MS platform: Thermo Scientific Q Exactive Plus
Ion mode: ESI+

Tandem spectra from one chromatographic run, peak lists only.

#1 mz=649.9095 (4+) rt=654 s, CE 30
863.536 138
841.524 137
828.513 136
802.169 146
787.829 145
787.495 157
787.159 138
649.911 225
646.405 246
646.154 462
645.905 836
645.655 564
641.899 151
641.647 287
641.399 187
353.217 153
335.218 148
320.542 154
317.704 182
314.867 147
305.866 181
300.191 204
295.692 235
285.516 225
283.175 168
273.678 342
265.164 259
251.665 436
243.152 398
237.076 269
229.652 369
221.640 170
221.139 999
207.638 212
199.125 551
193.050 167

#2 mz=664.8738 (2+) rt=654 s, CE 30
1092.671 52
369.154 40
325.128 48
281.102 92
251.664 20
243.151 22
238.079 74
237.076 999
229.652 24
221.138 73
199.125 27
194.053 26
193.049 379
177.112 125
149.023 137
133.086 348
131.070 26
117.091 26
117.054 22
110.538 22
110.036 219

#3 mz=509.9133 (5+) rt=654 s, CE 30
679.410 29
635.390 32
591.356 34
547.332 30
503.309 42
459.279 50
415.253 62
371.229 62
353.217 45
327.202 71
309.191 50
283.175 110
270.839 30
265.165 176
256.164 35
251.665 32
250.490 34
243.653 76
243.152 224
239.149 37
229.652 69
222.141 28
221.640 66
221.139 608
221.117 26
219.123 26
212.133 40
207.639 45
199.627 81
199.125 410
197.626 35
190.120 124
178.115 58
177.614 44
177.112 999
175.096 75

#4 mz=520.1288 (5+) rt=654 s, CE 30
696.442 80
635.385 132
591.366 118
547.335 90
503.307 80
459.279 82
415.254 88
397.243 105
371.228 92
353.218 156
327.201 117
317.703 121
314.867 155
309.193 148
305.867 91
300.190 155
295.692 151
285.850 87
285.516 225
283.175 198
273.678 220
270.840 153
265.165 303
265.071 215
256.164 173
251.665 277
243.653 93
243.152 445
229.652 359
221.640 206
221.139 999
207.639 231
207.066 92
199.627 149
199.125 655
190.120 137

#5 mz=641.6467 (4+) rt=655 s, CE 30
872.544 67
638.387 67
638.142 131
633.889 51
397.243 49
353.217 80
327.201 81
325.129 65
317.705 67
314.866 72
309.191 94
305.866 48
300.526 57
300.191 68
295.691 74
285.515 104
283.175 105
273.678 122
270.841 98
265.164 229
256.163 65
252.166 49
251.664 162
243.653 81
243.151 270
237.076 250
229.652 229
221.640 70
221.138 662
219.123 55
207.638 117
199.627 73
199.125 425
193.049 132
178.116 56
177.112 999

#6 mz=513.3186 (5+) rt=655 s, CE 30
679.412 48
635.385 46
591.363 61
547.335 53
503.309 58
459.280 47
415.254 53
397.243 43
371.229 61
353.217 55
327.201 109
314.867 60
309.192 86
300.191 37
295.692 38
287.178 60
285.516 39
283.174 93
273.678 77
270.840 50
265.165 175
256.164 48
251.665 116
243.653 68
243.151 357
239.148 38
229.652 105
221.640 115
221.138 559
207.639 70
199.627 73
199.125 473
190.120 71
178.115 58
177.614 46
177.112 999

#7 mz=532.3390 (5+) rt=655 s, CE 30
740.462 97
679.411 104
652.410 89
635.393 118
547.334 92
525.929 153
525.730 184
525.530 160
397.243 90
371.228 101
353.218 128
327.201 96
320.542 117
317.704 143
315.199 91
314.867 131
309.190 107
306.699 87
305.866 89
300.192 102
295.691 124
285.515 189
283.175 152
273.677 237
270.840 149
265.165 226
256.163 96
251.664 275
243.151 347
229.652 243
221.640 136
221.138 999
207.639 145
199.628 124
199.125 666
190.120 113

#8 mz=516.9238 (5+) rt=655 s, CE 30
740.461 69
679.411 84
591.360 68
459.282 77
371.226 65
353.218 118
327.201 93
317.706 74
309.190 121
300.193 69
295.692 117
285.849 81
285.514 95
283.174 140
273.678 165
271.173 88
270.839 95
265.164 236
256.165 80
251.665 158
243.652 75
243.151 416
239.149 65
237.075 128
229.652 215
222.141 81
221.640 142
221.138 999
212.133 81
207.638 168
199.627 127
199.125 632
193.050 66
190.120 122
178.115 82
177.614 93

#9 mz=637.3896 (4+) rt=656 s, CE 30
916.564 49
353.217 64
327.202 51
325.128 68
309.190 81
300.523 45
295.082 88
285.516 58
283.175 105
282.105 70
281.102 161
279.840 39
273.678 44
270.840 57
265.164 162
256.164 61
251.665 107
243.654 54
243.151 236
239.149 52
238.079 100
237.076 320
229.653 119
221.640 58
221.139 621
219.123 57
207.639 44
199.627 67
199.125 412
194.053 41
193.049 160
190.120 53
178.115 83
177.614 54
177.112 999
175.097 130

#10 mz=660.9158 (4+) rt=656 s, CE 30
916.565 146
842.023 131
816.844 181
802.170 207
787.826 148
787.495 167
787.163 157
772.814 130
660.919 395
657.411 256
657.161 561
656.911 999
656.661 628
652.906 171
652.654 210
652.406 264
353.217 155
349.893 129
339.717 153
317.705 147
309.191 135
305.866 203
300.192 210
295.691 214
291.192 161
285.515 219
283.175 165
273.678 281
270.840 150
265.164 241
251.665 386
243.151 402
229.652 363
221.139 842
207.639 216
199.125 539

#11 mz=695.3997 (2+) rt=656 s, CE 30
1137.700 24
1136.700 64
695.401 250
687.390 54
686.888 115
678.381 24
677.881 46
413.181 23
369.154 50
325.128 63
281.102 99
273.677 22
251.665 28
238.079 89
237.076 999
229.652 39
221.139 51
199.125 22
194.053 45
193.050 653
177.112 116
149.023 182
133.086 347
131.070 25
117.091 23
110.538 21
110.036 191
102.068 31

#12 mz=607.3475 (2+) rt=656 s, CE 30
607.346 44
599.337 75
598.834 140
479.765 37
457.749 38
435.738 41
413.724 48
413.180 49
383.197 38
369.699 62
369.154 117
361.186 44
339.172 43
325.673 74
325.129 180
317.160 52
281.102 306
237.076 157
221.138 74
199.124 40
193.049 242
177.112 182
176.075 50
154.062 39
149.023 123
133.086 577
131.070 59
124.080 48
117.091 39
110.538 90
110.036 999
103.039 139
102.067 68
89.060 796
88.023 125
87.044 233

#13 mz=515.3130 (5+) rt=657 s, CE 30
635.388 22
591.359 33
547.333 40
503.306 45
459.279 49
415.253 67
397.244 22
371.228 76
353.218 40
327.202 85
309.190 36
283.176 114
265.165 101
243.653 26
243.152 154
239.150 49
222.142 29
221.640 77
221.139 472
219.123 41
212.133 29
199.627 78
199.125 398
197.625 20
190.622 20
190.120 94
178.115 51
177.614 51
177.112 999

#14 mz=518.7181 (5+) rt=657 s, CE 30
591.363 53
547.333 72
503.307 51
459.281 95
415.254 96
397.242 57
371.228 112
353.217 67
327.201 123
309.188 105
299.061 66
285.517 46
283.175 220
273.679 65
265.667 55
265.165 299
256.164 66
251.664 69
243.654 134
243.151 345
239.149 67
237.076 76
229.652 103
222.142 59
221.640 131
221.139 999
212.133 51
207.639 62
207.065 46
199.627 159
199.125 723
197.626 54
193.050 44
190.120 159
186.118 61
178.115 99

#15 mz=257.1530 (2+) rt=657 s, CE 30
426.266 80
392.278 65
310.201 51
296.186 82
284.185 54
282.170 63
270.170 51
175.620 83
168.612 230
162.113 490
161.604 185
155.098 53
154.596 256
147.589 264
144.102 142
133.101 58
133.064 88
121.065 53
119.086 101
109.101 124
107.085 67
107.049 129
105.070 127
97.101 73
95.085 266
93.070 81
91.054 58
88.039 345
85.029 999
83.086 91
81.070 288
79.054 80
69.070 233
67.055 204
60.081 269
55.055 181

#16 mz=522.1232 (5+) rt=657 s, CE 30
723.440 69
635.383 68
591.358 65
547.331 67
503.308 69
469.304 95
459.280 70
415.251 84
397.243 70
371.226 135
353.217 104
337.253 69
327.202 114
309.191 140
300.191 68
295.692 97
287.177 71
285.516 95
283.174 130
273.678 112
271.175 67
270.839 134
265.666 95
265.164 291
256.163 86
251.664 144
243.654 145
243.152 479
239.148 74
229.651 195
221.640 154
221.138 999
207.638 137
199.627 105
199.125 587
190.120 131

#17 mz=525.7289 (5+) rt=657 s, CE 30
740.461 73
679.416 69
635.390 105
591.359 84
547.332 65
503.309 69
459.279 63
415.257 77
397.244 83
371.229 97
353.217 110
327.202 123
317.705 75
309.191 81
300.191 167
295.691 122
285.516 181
283.175 196
273.677 130
271.176 63
270.840 138
265.164 293
256.163 145
251.665 226
243.654 82
243.151 465
239.148 74
229.652 270
221.640 179
221.139 999
219.123 77
212.133 60
207.639 112
199.627 87
199.125 758
190.120 119

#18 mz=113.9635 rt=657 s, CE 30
97.427 387
97.420 362
79.823 142
67.929 999
59.786 125
52.860 137

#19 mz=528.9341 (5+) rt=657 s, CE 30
679.420 92
564.357 79
547.338 75
459.279 71
397.243 73
371.229 72
353.218 160
329.541 96
327.202 104
317.704 151
314.867 116
309.190 145
300.190 175
295.692 137
291.192 74
285.850 79
285.515 183
283.174 167
273.677 178
271.174 100
270.840 154
265.165 306
256.498 75
256.164 150
251.665 252
243.654 111
243.152 386
230.153 95
229.652 346
221.641 164
221.139 999
219.122 81
207.638 165
199.627 116
199.125 666
190.120 152

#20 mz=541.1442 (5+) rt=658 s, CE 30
740.461 112
679.415 102
652.413 95
635.388 108
534.735 195
534.535 263
534.333 159
503.308 95
371.228 113
353.217 140
339.717 147
335.218 107
329.541 150
327.201 129
320.543 111
317.704 236
314.867 125
309.191 119
305.866 142
300.191 149
295.692 194
285.516 193
283.175 134
273.678 249
270.840 156
265.164 262
256.164 116
251.665 301
243.152 386
229.652 332
221.640 161
221.138 999
207.638 146
199.627 120
199.125 652
190.120 123

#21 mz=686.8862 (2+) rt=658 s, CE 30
1136.698 48
369.154 45
325.129 57
281.102 122
251.665 21
238.079 81
237.076 999
229.652 32
221.138 61
207.638 26
199.125 25
194.053 23
193.049 366
177.112 123
149.023 146
133.086 344
131.070 25
117.091 29
110.538 20
110.036 223
102.067 21

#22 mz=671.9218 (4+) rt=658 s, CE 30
872.539 129
846.191 117
819.509 119
816.845 149
787.488 146
671.923 458
668.418 229
668.168 538
667.917 991
667.669 607
663.914 130
663.660 166
663.413 189
353.218 159
349.893 129
339.718 140
320.542 232
317.704 171
309.191 133
305.867 165
300.190 146
295.690 205
285.516 171
283.174 164
273.678 330
270.840 182
265.164 221
256.164 155
251.664 400
243.152 356
237.076 340
229.652 420
221.138 999
207.639 191
199.125 513
193.049 271

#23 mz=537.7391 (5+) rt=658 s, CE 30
635.389 63
520.345 284
519.342 620
502.334 213
501.332 650
484.325 405
483.322 999
466.295 96
353.216 77
338.256 232
337.252 790
327.202 62
320.245 78
319.242 298
317.704 58
309.190 100
305.867 62
300.191 107
295.690 107
295.205 73
285.516 111
283.175 95
273.677 127
270.840 62
265.165 191
251.664 175
243.152 230
229.652 185
227.143 78
221.640 110
221.138 593
213.164 62
209.133 82
207.638 107
199.627 63
199.125 357

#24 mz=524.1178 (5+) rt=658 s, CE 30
723.439 48
679.414 47
635.387 65
591.360 92
547.334 81
503.304 80
459.280 130
415.253 135
397.243 40
371.228 124
353.218 87
327.202 190
309.190 98
295.690 37
285.515 38
284.177 38
283.175 247
273.678 40
265.164 246
251.665 37
243.652 78
243.152 303
239.149 77
229.653 65
222.141 62
221.640 181
221.139 999
219.124 80
212.133 42
200.128 39
199.627 163
199.125 834
197.625 46
195.123 38
190.622 50
190.120 194

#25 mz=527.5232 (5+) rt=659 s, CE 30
679.413 53
635.388 49
591.359 51
547.334 60
503.306 57
459.281 89
441.273 44
415.255 113
397.244 53
371.229 135
353.218 84
327.201 127
309.191 101
300.191 49
287.177 58
285.850 44
283.175 185
279.840 70
273.677 49
270.841 78
265.164 333
251.665 82
243.653 121
243.152 363
239.149 71
235.814 44
229.651 127
222.142 65
221.640 146
221.139 999
219.123 76
212.134 69
207.639 75
199.627 169
199.125 803
190.120 122

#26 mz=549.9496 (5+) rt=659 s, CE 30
679.419 79
635.391 54
608.388 45
546.747 59
546.547 49
543.541 71
543.341 158
543.142 82
533.259 252
371.228 46
353.217 67
328.710 61
327.202 57
320.542 57
317.704 70
309.191 45
305.867 61
300.191 90
295.691 79
291.190 46
285.515 83
283.175 73
273.678 102
270.841 72
265.164 143
251.664 116
243.654 51
243.152 191
229.652 143
221.640 68
221.139 442
207.639 94
207.065 999
199.626 48
199.125 297
190.120 63

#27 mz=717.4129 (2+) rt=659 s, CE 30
1181.731 26
1180.725 63
717.414 330
709.404 73
708.900 132
700.396 31
699.895 49
413.178 22
369.155 51
325.129 59
281.102 94
273.678 31
251.665 31
243.151 27
238.079 85
237.076 999
229.651 41
221.139 50
207.639 23
194.053 48
193.050 633
177.112 128
149.023 201
133.086 372
131.070 32
117.091 35
110.036 183
102.067 22

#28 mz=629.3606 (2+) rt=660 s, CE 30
629.362 115
621.350 95
620.848 193
612.336 49
457.751 44
435.739 62
413.725 85
413.181 64
391.713 79
383.199 34
369.699 88
369.154 114
361.186 40
347.687 65
339.173 55
325.673 47
325.128 184
295.146 39
282.105 35
281.102 283
237.076 149
221.138 64
193.049 265
177.112 184
176.075 68
149.023 131
133.086 599
131.070 45
117.091 43
110.538 78
110.036 999
103.039 84
102.067 41
89.060 788
88.023 139
87.044 164

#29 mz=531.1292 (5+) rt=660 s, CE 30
960.594 59
772.042 48
635.385 56
503.309 51
415.252 81
397.242 75
371.228 62
353.218 103
327.202 146
314.870 58
309.190 60
300.191 51
295.691 64
287.179 52
285.515 162
283.175 125
279.841 60
265.164 319
256.164 132
251.664 203
243.653 110
243.152 392
241.489 48
239.149 59
229.651 222
221.640 185
221.139 999
221.117 49
219.123 54
212.134 76
207.638 95
199.627 93
199.125 636
197.626 61
193.049 51
190.120 143

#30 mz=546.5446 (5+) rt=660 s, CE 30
679.414 69
635.390 107
634.896 74
415.254 77
397.243 89
371.228 91
353.218 125
329.542 100
327.201 95
320.542 85
317.704 133
314.867 124
309.191 158
305.866 84
300.526 82
300.191 171
295.691 169
285.516 202
283.175 188
273.678 224
270.840 183
265.164 274
256.164 126
252.166 87
251.664 285
243.653 111
243.152 393
239.149 82
230.153 72
229.652 359
221.640 162
221.139 999
207.639 181
199.627 139
199.125 620
190.120 106

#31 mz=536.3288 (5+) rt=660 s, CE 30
679.412 57
635.386 50
547.333 51
519.344 184
503.307 66
501.331 163
483.323 238
459.280 96
415.253 82
397.243 53
371.228 126
353.217 84
337.253 170
327.201 144
319.242 68
309.191 77
283.174 200
279.841 49
273.677 60
270.840 73
265.165 344
256.165 78
251.664 80
243.653 109
243.151 424
239.149 71
229.652 111
222.141 50
221.641 151
221.139 999
219.123 66
212.134 55
207.638 69
199.627 130
199.125 693
190.120 141

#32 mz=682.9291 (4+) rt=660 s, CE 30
885.552 126
860.874 119
846.197 153
831.523 138
831.186 121
817.173 131
816.843 192
816.510 174
802.164 126
682.934 487
679.423 308
679.174 627
678.923 999
678.675 500
674.919 140
674.669 234
674.418 123
353.217 123
344.219 118
320.542 159
317.705 147
305.867 163
300.191 155
295.691 170
291.191 155
283.176 168
273.678 258
270.840 140
265.165 252
251.665 344
243.152 278
229.652 304
221.640 152
221.138 730
207.638 183
199.125 411

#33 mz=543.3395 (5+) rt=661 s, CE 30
723.444 65
635.388 66
591.362 66
415.256 73
397.244 78
371.228 121
353.217 114
327.201 156
317.705 76
314.867 126
309.191 132
300.525 66
300.191 102
295.691 106
285.517 75
283.175 159
273.678 146
271.174 75
270.841 155
265.165 283
256.164 109
252.166 74
251.665 211
243.654 94
243.152 376
239.149 93
229.652 226
222.142 81
221.640 167
221.138 999
219.123 96
212.134 73
207.639 151
199.627 128
199.125 608
190.120 123

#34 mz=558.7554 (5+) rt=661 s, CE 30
784.491 95
679.410 94
656.910 131
635.391 99
555.751 92
555.551 111
552.346 229
552.146 281
551.947 142
371.228 101
361.731 91
353.217 157
344.221 96
339.717 127
328.710 115
327.201 113
320.543 94
317.705 157
314.867 127
309.190 118
300.191 137
295.691 174
285.516 177
283.175 146
273.679 216
270.841 131
265.165 248
256.164 107
251.665 250
243.151 405
229.652 276
221.640 186
221.139 999
207.638 151
199.627 102
199.125 645

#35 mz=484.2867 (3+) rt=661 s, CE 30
1180.715 34
718.423 34
717.909 52
717.410 53
708.899 34
621.890 35
621.395 31
612.877 53
599.376 31
591.367 37
590.864 55
545.804 34
369.699 29
369.154 36
325.128 52
281.102 59
251.665 44
243.151 46
238.079 133
237.076 999
237.051 30
229.652 46
221.138 67
199.126 29
194.053 87
193.049 876
177.112 226
155.099 35
149.023 308
146.093 40
133.086 486
124.080 58
117.054 31
110.538 30
110.036 229
102.068 67

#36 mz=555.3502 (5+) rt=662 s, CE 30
635.391 95
502.301 87
397.243 92
371.229 77
353.217 126
328.961 74
328.711 78
327.200 93
320.542 81
317.704 90
314.866 139
309.191 141
305.867 130
301.154 207
300.191 198
295.691 162
291.191 85
285.851 72
285.516 210
283.175 193
273.678 267
270.840 149
265.165 333
256.164 119
252.167 103
251.665 245
243.653 112
243.151 426
239.149 84
229.652 333
221.640 160
221.139 999
219.123 73
207.639 177
199.627 111
199.125 587

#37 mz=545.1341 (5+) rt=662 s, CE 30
723.441 45
679.414 47
635.384 54
591.359 50
503.305 67
459.281 67
415.253 104
397.243 52
371.228 142
353.216 86
327.201 147
309.191 117
300.190 53
287.179 71
285.515 61
283.175 206
279.840 58
273.677 59
271.173 55
270.841 83
265.165 292
256.164 74
251.665 94
250.490 68
243.653 89
243.151 443
239.149 70
229.652 94
222.142 61
221.640 117
221.139 999
219.123 67
199.627 155
199.125 715
193.049 54
190.120 171

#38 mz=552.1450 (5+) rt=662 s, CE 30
549.340 73
535.263 151
534.262 101
415.254 74
397.243 84
371.228 80
353.218 124
339.717 71
327.201 106
317.705 79
314.866 81
309.191 144
300.526 77
300.191 128
295.691 137
287.177 72
285.515 153
283.175 159
273.678 185
270.840 178
265.164 291
256.165 138
251.664 258
243.653 116
243.151 437
229.652 262
221.640 132
221.138 999
219.122 75
209.071 103
208.069 367
207.638 165
207.065 448
199.627 126
199.125 540
190.120 117

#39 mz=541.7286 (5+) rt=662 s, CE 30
943.569 31
767.463 42
679.411 60
635.387 55
591.357 86
547.331 72
503.306 80
459.280 112
415.254 134
397.244 38
372.231 32
371.227 129
353.217 81
327.202 182
309.191 123
284.179 33
283.175 239
279.841 45
270.839 33
265.164 248
250.489 38
243.652 84
243.151 363
239.148 66
229.652 40
222.141 62
221.640 150
221.138 999
219.122 81
212.134 50
207.639 37
199.627 162
199.125 822
197.625 39
190.120 196
186.118 40

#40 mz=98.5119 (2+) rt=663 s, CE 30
184.947 80
133.604 71
131.974 97
113.963 170
89.307 75
87.004 91
81.599 77
81.070 999
79.054 333
72.938 178
71.050 85
70.065 176
67.974 435
57.935 245
56.943 96
55.055 155
